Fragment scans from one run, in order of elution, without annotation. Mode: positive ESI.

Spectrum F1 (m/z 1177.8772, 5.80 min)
strong (>30%): 357.2760 375.2868
medium (5-30%): 293.2431 358.2785 376.2881 397.1937
weak (<5%): 208.0570 315.2226 339.2621 359.2819 373.2727 377.2928 749.5708 750.5574

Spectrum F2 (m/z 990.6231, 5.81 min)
strong (>30%): 208.0584
medium (5-30%): 190.0501 209.0618 598.3343
weak (<5%): 162.0533 355.2568 356.2669 373.2687 391.2794 580.3264 599.3345 600.3404 620.2982

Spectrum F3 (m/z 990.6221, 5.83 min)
strong (>30%): 208.0594
medium (5-30%): 162.0555 190.0442 208.0261 209.0588 355.2639 598.3279
weak (<5%): 357.2733 371.2527 373.2745 580.3214 596.3097 597.3176 599.3417

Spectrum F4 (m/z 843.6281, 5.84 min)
strong (>30%): 357.2760 397.3067 415.3189
medium (5-30%): 339.2594 355.2632 358.2784 373.2727 375.2855 379.2973 391.2809 398.3119 413.3022 416.3183 433.3326

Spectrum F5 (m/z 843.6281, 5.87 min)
strong (>30%): 355.2600 357.2740 373.2706 374.2725 375.2841 391.2826 397.3074 415.3162
medium (5-30%): 339.2625 356.2672 358.2803 392.2850 398.3114 416.3210

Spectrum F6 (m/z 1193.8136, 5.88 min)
strong (>30%): 413.2631 803.5477
medium (5-30%): 373.2700 391.2755 392.2859 408.3018 409.3055 414.2682 803.4414 804.5436
weak (<5%): 357.2713 410.3117 413.1914 425.2595

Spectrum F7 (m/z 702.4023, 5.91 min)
strong (>30%): 333.1785
medium (5-30%): 116.0706 229.1517 287.1694 334.1809 446.2614 474.2552
weak (<5%): 86.0969 196.1321 214.1383 299.1372 335.1883 361.1815 402.2277

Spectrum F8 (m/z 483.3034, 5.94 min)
strong (>30%): 149.0925 189.1254 228.0461 256.0411 483.3016
medium (5-30%): 116.0715 135.1148 150.0934 162.1109 175.1150 229.0525 301.1489 341.1309 481.2904

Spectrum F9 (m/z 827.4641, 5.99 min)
strong (>30%): 437.1891 438.1921
medium (5-30%): 119.0852 415.2070
weak (<5%): 120.0876 135.0759 411.2763 411.3540 413.2817 416.2154 417.2084 438.1158 439.2055 515.3305

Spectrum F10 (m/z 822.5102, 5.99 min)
strong (>30%): 119.0847 135.0803 415.2059 437.1877
medium (5-30%): 120.0888 136.0797 208.0538 281.1346 282.1404 285.2382 405.1959 416.2168 417.2148 432.2314

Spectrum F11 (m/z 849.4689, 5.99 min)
strong (>30%): 415.2072 437.1913
medium (5-30%): 119.0866 135.0791 281.1357 282.1367 315.1695 413.2343 416.2138 426.2587 438.1904 456.2403 480.2497 481.2345

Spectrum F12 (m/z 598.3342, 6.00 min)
strong (>30%): 162.0537 190.0482 208.0585 355.2596
medium (5-30%): 146.0589 163.0570 209.0621 356.2641
weak (<5%): 147.1143 191.0535 199.1469 227.1428 245.1534 247.1667

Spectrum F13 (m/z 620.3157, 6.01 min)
strong (>30%): 230.0408 540.0013 620.3177
medium (5-30%): 208.0590 231.0455 353.9528 413.2636 413.9743 414.2695 415.9701 455.9929 475.9952 477.9899 558.0159

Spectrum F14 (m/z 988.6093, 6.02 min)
strong (>30%): 208.0581
medium (5-30%): 190.0516 209.0589 355.2571
weak (<5%): 147.0628 162.0523 192.0657 356.2603 373.2720 437.1987 580.3276 598.3188 599.3291 620.3118

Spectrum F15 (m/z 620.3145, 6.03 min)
strong (>30%): 230.0408
medium (5-30%): 231.0415 393.9648 413.2625 455.9799 477.9919 540.0058 558.0115 620.3158
weak (<5%): 208.0595 351.9644 414.2670 431.2755 475.9888

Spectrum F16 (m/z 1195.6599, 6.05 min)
strong (>30%): 208.0585
medium (5-30%): 209.0628 355.2579 580.3211 598.3302 599.3408
weak (<5%): 162.0554 210.0602 356.2660 373.2733 562.3101 563.3171 581.3237 620.3179

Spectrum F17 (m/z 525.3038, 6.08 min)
strong (>30%): 184.0733 269.1594
medium (5-30%): 104.0498 185.0753 199.1759 270.1650 297.1586 321.2637 339.2678 400.2368
weak (<5%): 95.0817 203.1480 298.1551 487.3368

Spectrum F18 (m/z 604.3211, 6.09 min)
strong (>30%): 214.0468 604.3187
medium (5-30%): 162.0538 163.0568 208.0542 215.0489 230.0322 277.2167 292.2371 293.1427 299.2607 355.2574 357.2627 413.2447

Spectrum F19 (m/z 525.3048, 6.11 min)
strong (>30%): 184.0733 269.1620
medium (5-30%): 149.0928 150.0554 185.0755 185.0957 185.1329 201.1658 215.1754 217.1575 229.1504 321.2576 339.2625 488.3176

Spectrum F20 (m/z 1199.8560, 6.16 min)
strong (>30%): 415.2782 807.5685 808.5714
medium (5-30%): 416.2816 433.2891 809.5756
weak (<5%): 357.2755 410.3241 411.3235 417.2843 434.2897 785.5851 786.5896 810.5800

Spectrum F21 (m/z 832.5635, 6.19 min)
strong (>30%): 299.2545 440.2731
medium (5-30%): 300.2577 379.2195 422.2617 423.2665 438.3547 441.2757
weak (<5%): 155.0093 198.0467 216.0642 268.2587 301.2601 442.2770

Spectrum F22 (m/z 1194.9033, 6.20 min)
strong (>30%): 410.3238 415.2790 785.5908 807.5704
medium (5-30%): 357.2756 358.2799 375.2862 376.2885 411.3275 433.2906 786.5923 787.6010 808.5732
weak (<5%): 416.2827

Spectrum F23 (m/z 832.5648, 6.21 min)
strong (>30%): 299.2554 440.2739
medium (5-30%): 300.2597 379.2225 422.2644 423.2727 441.2767
weak (<5%): 155.0105 216.0627 268.2610 357.2769 438.3575 439.3603 442.2756

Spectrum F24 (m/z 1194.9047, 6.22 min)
strong (>30%): 410.3221 415.2772 785.5885 807.5688
medium (5-30%): 357.2753 358.2799 375.2860 376.2871 411.3258 413.2642 416.2816 433.2882 786.5939 808.5765

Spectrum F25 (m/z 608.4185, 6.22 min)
strong (>30%): 357.2745
medium (5-30%): 247.1644 339.2547 358.2772 449.2509 467.2643 599.4062
weak (<5%): 198.0331 201.1642 318.1747 357.2357 379.2847 411.2665 431.2482

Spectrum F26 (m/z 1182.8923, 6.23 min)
strong (>30%): 357.2758 358.2793 375.2860 785.5858 786.5894 787.5918
medium (5-30%): 359.2818 376.2894 393.2970 767.5770 768.5790 788.5954
weak (<5%): 377.2931 769.5822

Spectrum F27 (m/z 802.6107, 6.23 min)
strong (>30%): 357.2753
medium (5-30%): 339.2658 355.2607 358.2793 373.2692 375.2859 408.3085 410.3223 413.2635 415.2776
weak (<5%): 359.2839 376.2870 411.3253 414.2648

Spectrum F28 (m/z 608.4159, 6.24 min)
strong (>30%): 357.2731
medium (5-30%): 147.1177 358.2767 449.2442 467.2513
weak (<5%): 96.1058 151.0844 229.1454 243.1764 321.2480 359.2883 429.2457 431.2539 432.2427

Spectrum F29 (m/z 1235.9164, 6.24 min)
strong (>30%): 357.2775 415.3163 416.3210
medium (5-30%): 375.2904 397.3053 413.3104 433.3249 448.2427 825.6187 841.5201 843.4960 843.6315 844.6284 845.6393

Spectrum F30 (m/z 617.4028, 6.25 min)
strong (>30%): 357.2760
medium (5-30%): 175.1458 215.1796 253.1448 275.2023 291.1837 339.2588 340.2726 341.2815 358.2726 415.2715 429.2031 465.2345 470.2819

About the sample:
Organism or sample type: Mus musculus
MS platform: maXis
Preparation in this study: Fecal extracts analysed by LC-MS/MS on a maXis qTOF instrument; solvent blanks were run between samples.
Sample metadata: method: maXis qTOF, LC-MS/MS; treatment: antibiotics (ampicillin, vancomycin, neomycin, metronidazole) and bile acid gavage; time: before antibiotics; material: feces
Project: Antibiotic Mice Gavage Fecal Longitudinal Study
